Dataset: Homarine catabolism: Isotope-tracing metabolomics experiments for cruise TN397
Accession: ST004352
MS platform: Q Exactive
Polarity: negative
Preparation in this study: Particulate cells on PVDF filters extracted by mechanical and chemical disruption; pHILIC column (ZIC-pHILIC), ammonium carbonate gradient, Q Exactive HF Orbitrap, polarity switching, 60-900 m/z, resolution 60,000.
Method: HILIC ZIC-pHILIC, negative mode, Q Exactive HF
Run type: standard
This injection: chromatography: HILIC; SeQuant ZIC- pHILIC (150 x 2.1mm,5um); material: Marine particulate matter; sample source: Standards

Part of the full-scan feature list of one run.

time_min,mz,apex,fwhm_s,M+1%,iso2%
20.97,90.009,6.4e5,54,-,-
20.97,61.017,5.3e5,7,-,-
21.03,94.980,1.2e6,23,-,-
21.28,61.987,9.5e5,8,-,-
21.37,80.964,8.0e5,18,-,-
21.37,122.035,7.2e5,24,-,-
21.39,76.990,4.9e5,60,-,-
21.42,61.987,1.0e6,11,-,-
21.42,80.964,1.0e6,6,-,-
21.48,61.017,6.0e5,21,-,-
21.56,82.040,6.4e5,58,-,-
21.57,61.987,1.1e6,8,-,-
21.59,94.980,1.1e6,19,-,-
21.59,122.035,8.6e5,14,-,-
21.59,120.056,7.1e5,64,-,-
21.59,82.029,6.7e5,17,-,-
21.59,130.040,5.9e5,335,-,-
21.68,61.987,1.0e6,14,-,-
21.79,94.980,1.1e6,18,-,-
21.82,131.035,5.3e5,46,-,-
21.87,82.029,8.5e5,21,-,-
21.90,61.987,9.7e5,6,-,-
22.01,61.017,6.7e5,8,-,-
22.02,68.013,1.5e6,101,-,-
22.02,76.987,1.3e6,4,-,-
22.02,122.035,9.0e5,33,-,-
22.02,120.056,5.7e5,47,10,-
22.05,90.009,5.7e5,55,-,-
22.08,61.987,9.5e5,8,-,-
22.15,94.980,1.1e6,9,-,-
22.15,61.987,1.1e6,19,-,-
22.16,61.017,4.8e5,9,-,-
22.25,94.979,1.1e6,7,-,-
22.32,94.979,1.1e6,12,-,-
22.32,80.964,8.1e5,47,-,-
22.32,61.001,5.1e5,36,-,-
22.52,94.979,9.7e5,15,-,-
22.53,61.987,9.8e5,7,-,-
22.60,97.040,5.1e5,144,-,-
22.61,76.987,1.4e6,4,-,-
